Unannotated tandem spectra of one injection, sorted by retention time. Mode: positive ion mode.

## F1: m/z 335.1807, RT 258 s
[117.0304, 29%]; [144.1508, 23%]; [176.1177, 38%]; [194.0707, 37%]; [201.1321, 24%]; [221.0950, 31%]; [223.0942, 18%]; [238.0922, 17%]; [244.1341, 29%]; [254.1299, 30%]; [263.2466, 5%]; [263.7893, 10%]; [273.8562, 29%]; [277.1458, 29%]; [278.1348, 34%]; [291.1969, 15%]; [299.1574, 25%]; [301.0930, 21%]; [305.1321, 11%]; [315.2201, 15%]; [320.2615, 16%]; [333.1726, 35%]; [333.2198, 35%]; [335.1783, 100%]

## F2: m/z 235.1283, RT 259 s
[96.1046, 17%]; [130.0742, 26%]; [131.0840, 18%]; [135.0583, 37%]; [159.1188, 26%]; [177.0064, 34%]; [190.1755, 34%]; [208.1303, 31%]; [217.0505, 43%]; [233.0728, 56%]; [235.1320, 100%]

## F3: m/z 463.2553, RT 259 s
[105.0691, 22%]; [127.1086, 20%]; [151.1177, 30%]; [179.1062, 21%]; [181.0864, 18%]; [201.0250, 22%]; [201.0899, 23%]; [201.1322, 19%]; [209.1250, 21%]; [218.0751, 20%]; [236.2350, 27%]; [239.0485, 18%]; [251.1311, 18%]; [253.2836, 21%]; [254.0920, 19%]; [263.1273, 29%]; [269.0132, 23%]; [273.1454, 24%]; [307.1522, 17%]; [312.6707, 22%]; [317.6882, 24%]; [334.0708, 20%]; [339.7625, 19%]; [341.1544, 19%]; [346.2464, 20%]; [347.8890, 18%]; [351.1673, 20%]; [367.2014, 18%]; [375.8986, 17%]; [387.2509, 22%]; [391.1854, 19%]; [408.1992, 17%]; [413.2290, 18%]; [432.1947, 21%]; [447.3116, 21%]; [463.2499, 100%]

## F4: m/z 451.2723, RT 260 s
[128.0776, 28%]; [133.0213, 23%]; [134.8941, 22%]; [139.0566, 35%]; [163.1104, 21%]; [171.0205, 20%]; [178.9368, 23%]; [193.1625, 19%]; [196.9736, 29%]; [201.1040, 23%]; [224.9891, 22%]; [225.1175, 30%]; [227.1287, 22%]; [239.1624, 24%]; [249.1448, 26%]; [267.1589, 26%]; [291.1938, 23%]; [308.1262, 28%]; [317.1350, 19%]; [319.1585, 23%]; [322.0737, 18%]; [342.2361, 19%]; [368.4420, 18%]; [377.2659, 23%]; [381.0523, 20%]; [389.2039, 20%]; [393.2245, 22%]; [394.2106, 20%]; [399.2413, 18%]; [407.7328, 27%]; [416.2447, 22%]; [417.1629, 20%]; [435.2621, 23%]; [448.8282, 23%]; [449.2512, 37%]; [451.2706, 100%]

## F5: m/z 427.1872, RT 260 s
[100.0008, 18%]; [119.0850, 12%]; [123.0443, 15%]; [145.1013, 14%]; [147.0449, 13%]; [167.0743, 13%]; [177.0489, 14%]; [177.0834, 16%]; [183.1009, 14%]; [197.1329, 15%]; [206.0482, 14%]; [209.0919, 18%]; [213.1160, 13%]; [219.1052, 13%]; [221.1368, 17%]; [238.2216, 16%]; [259.1297, 14%]; [275.1300, 12%]; [295.1778, 16%]; [303.0813, 12%]; [331.8773, 16%]; [361.1512, 14%]; [371.1751, 18%]; [375.2509, 15%]; [378.1945, 13%]; [386.1787, 15%]; [389.2081, 14%]; [389.2691, 12%]; [406.2515, 16%]; [409.2587, 14%]; [410.1158, 15%]; [413.2131, 13%]; [424.1927, 28%]; [425.1402, 17%]; [425.2139, 100%]; [425.2880, 15%]

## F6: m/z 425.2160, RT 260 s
[127.1109, 18%]; [179.1100, 14%]; [181.0892, 16%]; [209.0762, 17%]; [210.0847, 18%]; [217.0536, 16%]; [225.1445, 14%]; [227.1259, 21%]; [235.0069, 16%]; [239.1552, 21%]; [247.1322, 17%]; [249.1136, 16%]; [255.1402, 19%]; [291.0853, 17%]; [295.1197, 15%]; [302.7003, 16%]; [303.1818, 18%]; [307.1524, 18%]; [310.1736, 21%]; [321.0354, 22%]; [326.1408, 16%]; [326.1768, 19%]; [333.1621, 16%]; [334.1147, 21%]; [344.2386, 16%]; [385.1547, 20%]; [387.2003, 15%]; [393.2788, 20%]; [399.2177, 18%]; [400.1209, 15%]; [400.3996, 18%]; [401.0132, 18%]; [407.2853, 17%]; [423.1974, 41%]; [423.2557, 37%]; [425.2205, 100%]

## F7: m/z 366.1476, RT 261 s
[109.0643, 58%]; [125.0571, 61%]; [125.0949, 75%]; [126.0584, 72%]; [149.1813, 57%]; [150.0139, 81%]; [167.0640, 64%]; [178.0408, 63%]; [205.0893, 73%]; [205.1349, 100%]; [206.9119, 46%]; [235.1198, 48%]; [247.0759, 48%]; [251.1565, 84%]; [252.0910, 52%]; [257.8113, 43%]; [274.1729, 57%]; [276.0711, 60%]; [276.2001, 46%]; [283.0997, 48%]; [290.1793, 61%]; [293.1331, 66%]; [307.1105, 51%]; [307.2012, 42%]; [309.1859, 46%]; [311.8760, 69%]; [333.2384, 51%]; [335.9179, 51%]; [341.1436, 61%]; [349.2084, 57%]; [356.1306, 45%]; [360.2024, 75%]; [363.1511, 60%]; [364.1797, 78%]; [364.2125, 81%]

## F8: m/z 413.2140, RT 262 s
[111.0814, 13%]; [121.0717, 18%]; [123.0684, 19%]; [125.1015, 27%]; [145.0987, 18%]; [147.1099, 16%]; [181.0837, 17%]; [187.0811, 15%]; [191.1126, 14%]; [213.1041, 18%]; [231.1114, 13%]; [233.0796, 16%]; [233.1158, 20%]; [233.1978, 19%]; [247.1758, 19%]; [263.1208, 18%]; [273.1947, 13%]; [275.1455, 13%]; [294.0604, 14%]; [302.1531, 13%]; [307.1730, 22%]; [311.2117, 13%]; [313.0050, 18%]; [317.1349, 13%]; [320.2118, 19%]; [348.9775, 19%]; [374.9884, 13%]; [375.9873, 18%]; [378.2716, 16%]; [379.2400, 19%]; [395.2465, 18%]; [396.2522, 18%]; [397.9537, 13%]; [411.1692, 17%]; [411.2251, 17%]; [413.2155, 100%]

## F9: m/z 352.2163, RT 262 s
[127.1175, 74%]; [179.1072, 82%]; [191.1236, 86%]; [192.0603, 76%]; [201.0955, 98%]; [209.8076, 56%]; [223.1627, 90%]; [233.8031, 64%]; [237.1075, 82%]; [237.1535, 72%]; [247.0099, 66%]; [250.1070, 72%]; [252.1540, 92%]; [259.1326, 72%]; [263.8347, 72%]; [270.9000, 100%]; [276.0411, 52%]; [282.0957, 62%]; [314.1787, 90%]; [319.2189, 60%]; [327.6844, 80%]; [328.8455, 72%]; [332.2107, 54%]; [333.2060, 88%]; [335.2358, 70%]; [337.2248, 86%]; [349.1895, 64%]; [349.2676, 78%]; [350.1818, 92%]

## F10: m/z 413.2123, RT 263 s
[76.0202, 11%]; [98.9763, 11%]; [110.1038, 16%]; [132.0038, 16%]; [139.0705, 20%]; [167.0663, 19%]; [175.1232, 22%]; [191.0299, 15%]; [202.1070, 12%]; [215.0113, 15%]; [221.1186, 13%]; [225.0575, 16%]; [229.1004, 13%]; [231.0567, 17%]; [233.0821, 13%]; [259.1645, 11%]; [263.0850, 14%]; [263.1173, 15%]; [284.1316, 16%]; [292.1078, 13%]; [295.9198, 15%]; [299.1435, 13%]; [322.1341, 14%]; [327.8282, 12%]; [357.1222, 14%]; [369.0746, 19%]; [375.1615, 16%]; [375.2482, 17%]; [378.2945, 12%]; [393.2859, 11%]; [396.3113, 11%]; [408.4641, 13%]; [411.1717, 16%]; [411.2387, 19%]; [411.3897, 11%]; [413.2158, 100%]

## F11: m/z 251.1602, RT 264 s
[78.0730, 7%]; [100.0823, 6%]; [128.9823, 5%]; [141.0965, 6%]; [148.0432, 4%]; [151.1494, 3%]; [160.0767, 7%]; [169.0738, 6%]; [170.0950, 5%]; [170.9579, 5%]; [183.1357, 2%]; [193.9515, 4%]; [202.0946, 7%]; [209.1112, 5%]; [211.1184, 4%]; [211.9811, 4%]; [217.2058, 6%]; [223.1299, 5%]; [232.0900, 5%]; [233.1503, 5%]; [234.1531, 6%]; [235.1379, 6%]; [235.1684, 5%]; [249.1414, 9%]; [249.1761, 5%]; [249.2012, 7%]; [249.2264, 4%]; [251.1615, 100%]

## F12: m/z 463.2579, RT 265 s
[125.0591, 28%]; [136.1219, 25%]; [178.0618, 37%]; [181.0488, 31%]; [188.0569, 32%]; [207.0290, 26%]; [208.1187, 22%]; [218.0955, 23%]; [219.1108, 22%]; [222.1232, 25%]; [230.0988, 22%]; [233.0785, 25%]; [239.1345, 31%]; [240.1081, 26%]; [244.9652, 25%]; [251.1673, 28%]; [257.1485, 24%]; [277.1830, 27%]; [279.1582, 23%]; [293.1191, 24%]; [310.1136, 30%]; [315.1813, 31%]; [339.1353, 34%]; [353.0868, 22%]; [359.1639, 27%]; [387.2115, 30%]; [387.8854, 31%]; [402.3770, 22%]; [426.1416, 28%]; [443.2267, 27%]; [444.2982, 25%]; [446.2007, 24%]; [449.2666, 33%]; [461.1865, 24%]; [461.2420, 26%]; [463.2560, 100%]

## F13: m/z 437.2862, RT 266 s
[125.0948, 25%]; [131.0680, 20%]; [133.0924, 36%]; [137.0944, 25%]; [160.9669, 34%]; [174.8943, 26%]; [197.0377, 35%]; [207.0806, 21%]; [211.0520, 32%]; [213.1506, 24%]; [224.1241, 20%]; [231.1416, 21%]; [239.1315, 24%]; [251.1184, 28%]; [251.7717, 30%]; [261.1132, 25%]; [268.0901, 29%]; [277.1367, 28%]; [287.1660, 26%]; [300.2670, 32%]; [303.1572, 29%]; [312.2694, 30%]; [336.1766, 28%]; [338.2197, 23%]; [367.2128, 18%]; [378.0887, 19%]; [379.1043, 30%]; [383.1258, 24%]; [391.1971, 24%]; [400.2320, 21%]; [417.1654, 33%]; [419.2304, 31%]; [420.2866, 18%]; [435.2263, 56%]; [435.2677, 49%]; [437.2833, 100%]

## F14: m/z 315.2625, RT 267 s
[105.0262, 15%]; [113.0556, 18%]; [149.0573, 19%]; [169.1800, 12%]; [179.1072, 10%]; [189.1257, 14%]; [199.1163, 16%]; [205.1320, 17%]; [212.1982, 100%]; [213.2029, 31%]; [214.2039, 19%]; [220.9828, 18%]; [222.8328, 7%]; [231.0752, 23%]; [246.2130, 11%]; [249.1071, 15%]; [249.1323, 24%]; [254.2063, 18%]; [258.1564, 14%]; [281.0604, 16%]; [288.2397, 12%]; [299.1955, 12%]; [312.7129, 14%]; [313.3326, 8%]

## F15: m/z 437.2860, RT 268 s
[125.0592, 26%]; [133.1039, 18%]; [154.1347, 16%]; [161.0655, 25%]; [162.9935, 19%]; [167.0767, 19%]; [181.1052, 17%]; [187.0914, 23%]; [193.0878, 18%]; [205.1177, 22%]; [247.1257, 20%]; [251.1595, 19%]; [288.7975, 21%]; [293.1772, 17%]; [309.1087, 18%]; [322.9030, 17%]; [324.1595, 25%]; [335.1339, 17%]; [338.2295, 40%]; [341.2353, 16%]; [374.1949, 17%]; [379.2245, 20%]; [380.2136, 16%]; [387.1021, 22%]; [391.2248, 19%]; [393.2351, 19%]; [394.7086, 19%]; [410.1340, 22%]; [417.2600, 18%]; [419.2763, 19%]; [420.4908, 16%]; [421.2607, 16%]; [434.2371, 19%]; [435.2386, 31%]; [435.2719, 53%]; [437.2850, 100%]

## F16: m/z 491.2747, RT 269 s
[97.0630, 23%]; [125.0993, 24%]; [147.0424, 24%]; [201.1295, 22%]; [203.0535, 23%]; [205.1263, 19%]; [226.1220, 23%]; [240.0775, 20%]; [245.1367, 26%]; [251.1596, 21%]; [265.1006, 25%]; [279.1584, 24%]; [281.1305, 26%]; [287.2707, 21%]; [305.1463, 21%]; [321.2171, 18%]; [325.1458, 22%]; [326.1581, 19%]; [335.1922, 34%]; [346.1909, 20%]; [354.2137, 20%]; [354.8995, 24%]; [357.2130, 23%]; [363.1964, 19%]; [375.1851, 22%]; [379.4417, 20%]; [380.1593, 18%]; [392.1742, 21%]; [415.1978, 23%]; [447.1769, 25%]; [460.2384, 18%]; [469.1411, 18%]; [473.2844, 19%]; [479.1523, 21%]; [489.3325, 24%]; [491.2680, 100%]

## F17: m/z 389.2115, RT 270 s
[103.0509, 16%]; [109.0725, 27%]; [149.0258, 16%]; [151.0687, 13%]; [155.0726, 20%]; [162.0647, 16%]; [243.1432, 19%]; [247.0724, 13%]; [253.0460, 28%]; [261.0875, 16%]; [263.0852, 14%]; [273.1354, 15%]; [290.1044, 21%]; [297.0750, 18%]; [306.0925, 13%]; [311.1660, 18%]; [313.7061, 15%]; [317.0852, 20%]; [318.0996, 14%]; [325.0989, 19%]; [331.1812, 16%]; [335.2066, 12%]; [343.1202, 23%]; [344.1939, 13%]; [347.1839, 16%]; [351.2044, 12%]; [354.2734, 18%]; [356.1189, 15%]; [357.1187, 15%]; [369.2583, 25%]; [370.2626, 22%]; [371.1938, 12%]; [371.3051, 13%]; [387.1902, 20%]; [387.2821, 18%]; [389.2110, 100%]

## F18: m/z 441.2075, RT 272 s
[93.9142, 22%]; [107.0840, 24%]; [133.0992, 26%]; [147.0809, 19%]; [147.1292, 19%]; [151.0637, 25%]; [167.0766, 30%]; [169.9367, 20%]; [194.9395, 22%]; [205.0805, 19%]; [207.0719, 22%]; [209.1161, 22%]; [225.0904, 18%]; [226.0979, 22%]; [233.0488, 23%]; [241.0836, 17%]; [245.1470, 24%]; [260.8141, 24%]; [261.1104, 54%]; [262.1190, 26%]; [283.0959, 22%]; [291.1256, 22%]; [295.1603, 24%]; [299.1264, 22%]; [301.1504, 19%]; [323.1888, 21%]; [324.1270, 21%]; [388.9719, 34%]; [392.1068, 26%]; [393.0374, 18%]; [396.2044, 23%]; [416.2037, 26%]; [421.2172, 22%]; [425.2216, 23%]; [439.1570, 18%]; [441.2095, 100%]

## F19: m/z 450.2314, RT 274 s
[111.0444, 21%]; [112.0483, 17%]; [115.9498, 26%]; [129.0705, 18%]; [135.0512, 18%]; [135.0766, 24%]; [145.0123, 19%]; [155.0701, 100%]; [193.0821, 18%]; [195.1035, 19%]; [211.1386, 18%]; [236.0818, 18%]; [241.1454, 17%]; [247.7580, 25%]; [290.1484, 18%]; [301.1505, 24%]; [305.1808, 19%]; [309.1680, 19%]; [315.2589, 22%]; [316.1324, 18%]; [318.1883, 25%]; [335.1770, 16%]; [368.2355, 16%]; [375.1963, 18%]; [376.1067, 20%]; [391.2205, 22%]; [394.2063, 17%]; [419.1284, 19%]; [431.1978, 24%]; [433.2070, 43%]; [434.2120, 47%]; [435.2067, 27%]; [436.2173, 21%]; [447.1470, 17%]; [448.2639, 19%]; [448.2935, 27%]

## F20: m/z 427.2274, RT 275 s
[90.8972, 17%]; [105.0303, 18%]; [125.0993, 14%]; [131.0840, 19%]; [137.0897, 17%]; [151.0394, 16%]; [153.0961, 18%]; [168.0325, 18%]; [169.0946, 19%]; [171.0992, 20%]; [175.0392, 18%]; [179.1471, 15%]; [188.9095, 21%]; [221.0892, 22%]; [221.1514, 16%]; [225.0249, 15%]; [261.1101, 16%]; [266.0897, 18%]; [267.1556, 15%]; [283.1430, 19%]; [309.3781, 17%]; [313.1389, 19%]; [327.1370, 15%]; [345.7614, 15%]; [349.2342, 14%]; [375.2503, 15%]; [384.0848, 15%]; [395.1437, 15%]; [407.1783, 16%]; [407.2564, 21%]; [410.2444, 17%]; [411.1982, 14%]; [414.0791, 17%]; [425.2171, 62%]; [425.3615, 17%]; [427.2297, 100%]

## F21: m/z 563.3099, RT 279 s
[118.9828, 49%]; [125.0971, 47%]; [206.9633, 48%]; [211.1273, 55%]; [213.0868, 51%]; [261.1069, 60%]; [265.1685, 56%]; [273.1849, 53%]; [294.0469, 54%]; [305.0385, 45%]; [309.1157, 49%]; [324.7081, 57%]; [327.2163, 61%]; [329.1695, 58%]; [340.2177, 45%]; [357.2054, 48%]; [371.1557, 51%]; [391.4178, 53%]; [395.1161, 48%]; [445.3438, 51%]; [447.2274, 55%]; [447.2737, 48%]; [456.6544, 53%]; [458.7665, 51%]; [483.5845, 49%]; [490.1897, 50%]; [493.0140, 51%]; [511.2456, 54%]; [528.2517, 50%]; [532.9648, 68%]; [546.3779, 48%]; [549.0982, 53%]; [559.8116, 46%]; [561.3126, 100%]; [561.3558, 70%]; [563.3127, 98%]

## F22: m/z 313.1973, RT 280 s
[111.0810, 26%]; [113.0959, 25%]; [127.1064, 26%]; [127.1513, 21%]; [145.0653, 21%]; [149.0586, 18%]; [151.0639, 25%]; [155.1124, 21%]; [174.9182, 20%]; [175.1630, 18%]; [182.1138, 19%]; [196.1031, 13%]; [196.1421, 17%]; [197.0994, 25%]; [208.1390, 24%]; [210.0760, 15%]; [211.0551, 17%]; [213.0171, 16%]; [219.1051, 24%]; [225.1534, 20%]; [229.7943, 13%]; [243.0999, 21%]; [247.1071, 17%]; [249.2266, 22%]; [257.9456, 20%]; [259.2065, 14%]; [262.1791, 26%]; [275.1954, 12%]; [277.1701, 14%]; [277.2099, 17%]; [278.2182, 17%]; [278.9091, 24%]; [285.1024, 13%]; [295.1317, 22%]; [311.1839, 13%]; [313.2004, 100%]

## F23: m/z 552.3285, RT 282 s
[88.9757, 25%]; [139.1105, 26%]; [163.0722, 31%]; [175.1523, 25%]; [207.0949, 29%]; [209.1191, 34%]; [221.1282, 33%]; [233.0945, 25%]; [261.1150, 30%]; [290.1248, 33%]; [291.1529, 26%]; [302.0596, 29%]; [306.2075, 25%]; [309.1701, 33%]; [327.0757, 29%]; [353.2589, 29%]; [381.1415, 37%]; [389.2037, 31%]; [391.1971, 26%]; [413.1844, 27%]; [435.2245, 46%]; [438.1859, 27%]; [441.1825, 25%]; [451.2698, 30%]; [462.2172, 27%]; [494.1855, 29%]; [496.4446, 36%]; [515.3081, 31%]; [517.2980, 29%]; [517.9818, 27%]; [523.7369, 33%]; [527.9999, 31%]; [549.3102, 35%]; [549.3572, 34%]; [550.1758, 29%]; [550.2944, 100%]

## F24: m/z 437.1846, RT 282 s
[113.0535, 18%]; [137.0594, 19%]; [147.1196, 27%]; [155.0825, 21%]; [164.9201, 16%]; [166.0646, 19%]; [173.0959, 20%]; [183.0953, 17%]; [201.1265, 20%]; [225.1095, 22%]; [226.0950, 21%]; [227.1286, 17%]; [230.1200, 16%]; [235.0067, 19%]; [235.1196, 16%]; [242.1046, 19%]; [245.0774, 16%]; [247.0944, 23%]; [248.1091, 24%]; [257.2234, 25%]; [267.1165, 19%]; [333.2272, 24%]; [343.0428, 16%]; [360.1869, 15%]; [383.2544, 15%]; [391.1959, 18%]; [400.1921, 24%]; [401.9340, 16%]; [403.2399, 18%]; [419.2508, 18%]; [421.2354, 17%]; [423.1313, 16%]; [434.7306, 28%]; [434.7728, 27%]; [435.2715, 100%]; [435.3574, 17%]

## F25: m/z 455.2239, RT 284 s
[97.1050, 4%]; [107.0883, 3%]; [119.0480, 5%]; [143.1062, 3%]; [144.9622, 4%]; [153.0962, 4%]; [165.0915, 3%]; [200.1456, 5%]; [211.0912, 4%]; [211.2227, 4%]; [221.1515, 4%]; [225.1205, 3%]; [245.1336, 3%]; [249.1575, 3%]; [255.0988, 4%]; [259.7772, 4%]; [263.1080, 4%]; [267.1121, 4%]; [283.1163, 4%]; [291.1836, 3%]; [296.0983, 4%]; [303.1019, 3%]; [321.1030, 3%]; [323.7405, 3%]; [331.1886, 3%]; [333.8926, 3%]; [374.0487, 3%]; [389.2158, 4%]; [400.2402, 4%]; [406.1028, 3%]; [411.1440, 3%]; [419.4874, 3%]; [436.2967, 4%]; [453.1335, 3%]; [453.2349, 4%]; [455.2256, 100%]

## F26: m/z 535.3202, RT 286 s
[140.0394, 26%]; [149.0573, 46%]; [151.1275, 37%]; [160.9948, 27%]; [163.1104, 30%]; [165.0275, 28%]; [196.1086, 31%]; [207.0721, 27%]; [209.0818, 40%]; [211.0752, 30%]; [214.1136, 26%]; [227.1257, 33%]; [233.0794, 25%]; [251.1248, 30%]; [254.1079, 26%]; [276.1140, 27%]; [307.1487, 25%]; [336.1877, 27%]; [349.1598, 25%]; [371.1979, 32%]; [373.1907, 30%]; [391.2169, 32%]; [394.2383, 34%]; [405.2690, 34%]; [435.2413, 24%]; [441.2705, 27%]; [453.1649, 26%]; [469.9216, 27%]; [473.7348, 24%]; [479.3047, 24%]; [500.3372, 30%]; [517.1896, 26%]; [532.2941, 32%]; [533.2983, 54%]; [533.4197, 42%]; [535.3185, 100%]

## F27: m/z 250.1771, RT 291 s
[97.0648, 66%]; [175.0863, 44%]; [205.9906, 34%]; [206.0763, 100%]; [209.1132, 66%]; [245.0273, 52%]; [248.1590, 58%]

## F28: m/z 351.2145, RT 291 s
[117.9407, 9%]; [123.1191, 13%]; [125.0947, 19%]; [126.8684, 6%]; [154.9758, 12%]; [169.0141, 20%]; [173.0198, 17%]; [217.0854, 6%]; [239.0697, 17%]; [245.0148, 17%]; [252.1126, 16%]; [257.1338, 24%]; [263.7666, 20%]; [275.1190, 14%]; [295.1875, 14%]; [313.0680, 13%]; [314.2171, 9%]; [318.1668, 19%]; [319.0905, 19%]; [329.1809, 16%]; [335.1771, 15%]; [347.7846, 3%]; [349.1916, 14%]; [349.2486, 15%]; [351.2113, 100%]

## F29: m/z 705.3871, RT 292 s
[143.1009, 36%]; [199.1076, 37%]; [213.1242, 42%]; [293.2007, 37%]; [305.1424, 68%]; [311.6820, 39%]; [341.2311, 39%]; [355.1990, 37%]; [365.1380, 100%]; [365.1975, 39%]; [391.1927, 38%]; [412.7310, 46%]; [425.0532, 40%]; [434.0747, 39%]; [476.0502, 39%]; [477.2495, 48%]; [488.0145, 57%]; [527.4872, 46%]; [529.3494, 36%]; [561.2857, 38%]; [568.2435, 46%]; [591.3033, 55%]; [611.4656, 51%]; [617.8112, 36%]; [626.5388, 38%]; [653.3281, 36%]; [653.3840, 36%]; [667.7222, 39%]; [671.3066, 42%]; [672.0339, 46%]; [674.2699, 44%]; [688.3589, 38%]; [701.9080, 37%]; [703.7231, 36%]; [705.3875, 52%]

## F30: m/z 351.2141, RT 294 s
[135.0444, 14%]; [175.1314, 13%]; [177.1230, 16%]; [204.1355, 16%]; [239.0578, 12%]; [241.1519, 10%]; [245.0745, 16%]; [249.1323, 16%]; [250.1512, 16%]; [251.1344, 10%]; [261.2067, 21%]; [262.1533, 11%]; [269.1732, 19%]; [271.0836, 11%]; [273.1028, 13%]; [284.9243, 13%]; [303.1366, 15%]; [306.1659, 13%]; [310.1454, 17%]; [311.1768, 17%]; [318.2774, 6%]; [326.1946, 15%]; [328.1423, 15%]; [331.1343, 11%]; [331.2611, 13%]; [333.1984, 11%]; [335.2211, 12%]; [338.4029, 15%]; [341.7466, 18%]; [346.6689, 14%]; [349.1538, 25%]; [349.1947, 55%]; [349.2343, 11%]; [349.2678, 10%]; [351.2131, 100%]

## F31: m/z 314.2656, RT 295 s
[109.0955, 37%]; [121.0959, 49%]; [139.0684, 35%]; [149.0598, 40%]; [149.1472, 13%]; [153.0273, 47%]; [172.1024, 27%]; [181.0543, 24%]; [205.1349, 36%]; [208.1878, 43%]; [212.1987, 26%]; [213.1682, 36%]; [217.1034, 42%]; [221.9573, 5%]; [225.0937, 43%]; [256.3242, 41%]; [265.0940, 16%]; [271.0902, 27%]; [276.2066, 30%]; [277.1932, 33%]; [277.2164, 54%]; [277.8564, 25%]; [278.1882, 54%]; [278.2467, 70%]; [281.2007, 7%]; [294.1494, 28%]; [295.1914, 64%]; [296.2456, 32%]; [302.8144, 27%]; [314.2686, 100%]

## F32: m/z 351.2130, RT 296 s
[99.0932, 33%]; [127.0749, 30%]; [142.0746, 34%]; [199.1106, 20%]; [248.1342, 27%]; [251.0143, 28%]; [251.1247, 16%]; [272.1922, 21%]; [287.0378, 30%]; [293.1703, 35%]; [294.2652, 4%]; [310.1312, 32%]; [312.8113, 4%]; [327.9005, 13%]; [335.2430, 30%]; [349.0035, 22%]; [349.1559, 41%]; [349.1945, 37%]; [349.3382, 25%]; [351.2109, 100%]

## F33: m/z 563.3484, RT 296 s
[133.0901, 38%]; [221.0803, 34%]; [223.0408, 31%]; [257.0446, 32%]; [259.2095, 31%]; [268.1520, 41%]; [269.1208, 42%]; [288.9326, 37%]; [320.1334, 39%]; [337.1105, 30%]; [341.1947, 47%]; [369.2064, 35%]; [370.0559, 34%]; [382.1525, 34%]; [386.2214, 34%]; [387.2077, 52%]; [390.2411, 43%]; [393.0337, 50%]; [415.0353, 45%]; [447.2356, 30%]; [453.2580, 37%]; [464.2735, 38%]; [477.2978, 32%]; [482.6656, 31%]; [505.2328, 37%]; [517.5923, 46%]; [519.3280, 33%]; [526.6151, 43%]; [545.3267, 51%]; [546.2148, 43%]; [546.3497, 56%]; [556.8531, 35%]; [560.3201, 44%]; [561.3229, 58%]; [563.3474, 73%]; [563.3553, 100%]

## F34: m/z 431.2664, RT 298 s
[171.1037, 79%]; [174.1344, 44%]; [183.1061, 58%]; [195.0980, 58%]; [205.1376, 54%]; [217.1535, 53%]; [224.8248, 46%]; [224.9681, 54%]; [225.9184, 46%]; [243.1183, 53%]; [247.1319, 45%]; [261.1422, 58%]; [264.1290, 62%]; [273.0960, 46%]; [276.1270, 47%]; [277.1102, 44%]; [285.9261, 47%]; [291.2004, 46%]; [347.1802, 54%]; [350.1198, 45%]; [368.6979, 58%]; [369.1222, 54%]; [371.1785, 53%]; [373.8022, 59%]; [375.1849, 50%]; [389.1684, 60%]; [397.2551, 49%]; [408.2352, 50%]; [411.2501, 54%]; [413.2828, 65%]; [415.2137, 46%]; [429.1917, 46%]; [429.2390, 59%]; [429.3648, 44%]; [429.7443, 47%]; [431.2705, 100%]

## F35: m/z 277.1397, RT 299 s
[104.0718, 29%]; [118.9112, 23%]; [131.0886, 7%]; [147.1197, 24%]; [158.1512, 21%]; [159.1214, 22%]; [170.9659, 31%]; [201.1690, 34%]; [201.9489, 26%]; [202.1299, 16%]; [207.0750, 30%]; [211.9784, 29%]; [234.9489, 23%]; [236.0546, 19%]; [237.1506, 23%]; [243.1371, 15%]; [257.2555, 15%]; [259.1360, 25%]; [259.1648, 22%]; [275.1128, 29%]; [277.1387, 100%]

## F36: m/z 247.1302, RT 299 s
[107.0924, 34%]; [123.0751, 12%]; [135.0560, 30%]; [159.0235, 12%]; [173.8772, 33%]; [174.0794, 26%]; [205.1263, 27%]; [205.1577, 29%]; [212.2393, 32%]; [228.1438, 31%]; [241.0900, 32%]; [245.1928, 32%]; [247.1287, 100%]

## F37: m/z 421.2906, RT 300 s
[121.1003, 41%]; [142.9967, 32%]; [147.0835, 37%]; [151.1128, 37%]; [153.0913, 35%]; [156.9446, 33%]; [159.0838, 32%]; [167.1077, 24%]; [185.1074, 61%]; [194.1236, 42%]; [196.2174, 25%]; [206.1196, 39%]; [207.1037, 31%]; [209.1567, 29%]; [249.1387, 30%]; [250.1576, 53%]; [259.1681, 49%]; [262.1243, 26%]; [302.1395, 59%]; [303.1592, 38%]; [303.1990, 33%]; [315.6977, 29%]; [327.1696, 23%]; [331.2068, 39%]; [387.2472, 32%]; [399.8621, 24%]; [400.3836, 19%]; [400.6824, 39%]; [402.2456, 32%]; [407.2790, 25%]; [411.1240, 25%]; [416.1596, 24%]; [419.2091, 32%]; [419.2533, 56%]; [419.2962, 33%]; [421.2896, 100%]

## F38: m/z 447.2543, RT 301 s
[105.0303, 33%]; [105.0691, 40%]; [131.0499, 47%]; [163.1180, 37%]; [163.9936, 45%]; [207.1007, 41%]; [219.1345, 32%]; [227.1319, 88%]; [233.1310, 54%]; [241.1458, 78%]; [244.1032, 51%]; [245.1365, 36%]; [249.9371, 37%]; [251.1406, 39%]; [259.1588, 45%]; [263.1660, 44%]; [307.1557, 32%]; [308.1611, 39%]; [312.0902, 32%]; [313.2129, 39%]; [338.1759, 44%]; [358.1954, 52%]; [359.2773, 44%]; [370.2360, 36%]; [371.2324, 41%]; [383.2272, 44%]; [411.2555, 34%]; [426.2939, 51%]; [429.2449, 100%]; [429.3114, 35%]; [431.1692, 40%]; [432.7411, 33%]; [433.2505, 35%]; [444.2457, 38%]; [445.2305, 50%]; [445.2869, 50%]

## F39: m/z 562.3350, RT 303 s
[111.0394, 80%]; [123.1148, 59%]; [143.1061, 57%]; [154.0877, 56%]; [214.1194, 52%]; [232.2081, 56%]; [240.1206, 64%]; [293.1656, 61%]; [302.1843, 61%]; [308.0004, 77%]; [308.2799, 55%]; [335.1593, 79%]; [347.1803, 77%]; [363.2456, 60%]; [365.2627, 59%]; [369.1185, 55%]; [403.2120, 63%]; [407.2587, 55%]; [413.1400, 53%]; [445.1463, 57%]; [461.2594, 55%]; [461.2979, 61%]; [473.2800, 53%]; [486.7585, 57%]; [527.2731, 59%]; [543.3904, 61%]; [546.3266, 60%]; [547.2761, 55%]; [549.7606, 67%]; [553.3098, 71%]; [554.2872, 65%]; [559.3153, 91%]; [560.4286, 65%]; [560.5181, 100%]; [560.7538, 65%]; [562.3270, 56%]

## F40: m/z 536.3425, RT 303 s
[87.0284, 54%]; [111.0484, 54%]; [151.1030, 40%]; [169.0920, 38%]; [185.0694, 39%]; [192.1044, 44%]; [259.1679, 54%]; [263.1251, 45%]; [267.1700, 45%]; [283.2100, 40%]; [287.2099, 40%]; [292.1591, 55%]; [296.1873, 41%]; [336.2242, 43%]; [339.1428, 58%]; [355.2182, 47%]; [365.1638, 38%]; [395.2070, 42%]; [431.1609, 38%]; [443.6945, 38%]; [463.2749, 39%]; [469.3307, 38%]; [476.2202, 37%]; [477.2893, 39%]; [487.2636, 38%]; [488.1910, 38%]; [499.2781, 48%]; [510.8946, 42%]; [516.3003, 38%]; [517.3208, 63%]; [532.7809, 44%]; [533.2955, 100%]; [534.3147, 50%]; [534.3446, 77%]; [534.3993, 43%]; [534.7712, 49%]

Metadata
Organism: Homo sapiens
MS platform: maXis
Study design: Skin swabs from many body sites of two healthy volunteers were analysed by LC-MS/MS to map the molecular composition of the skin surface in 3D. Beauty products used by the subjects and blanks are also included.
This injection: method: electrospray ionization (positive), C18 reverse phase, maXis Impact; clinical group: healthy; extract: ethanol-water (1:1); material: skin swab
Data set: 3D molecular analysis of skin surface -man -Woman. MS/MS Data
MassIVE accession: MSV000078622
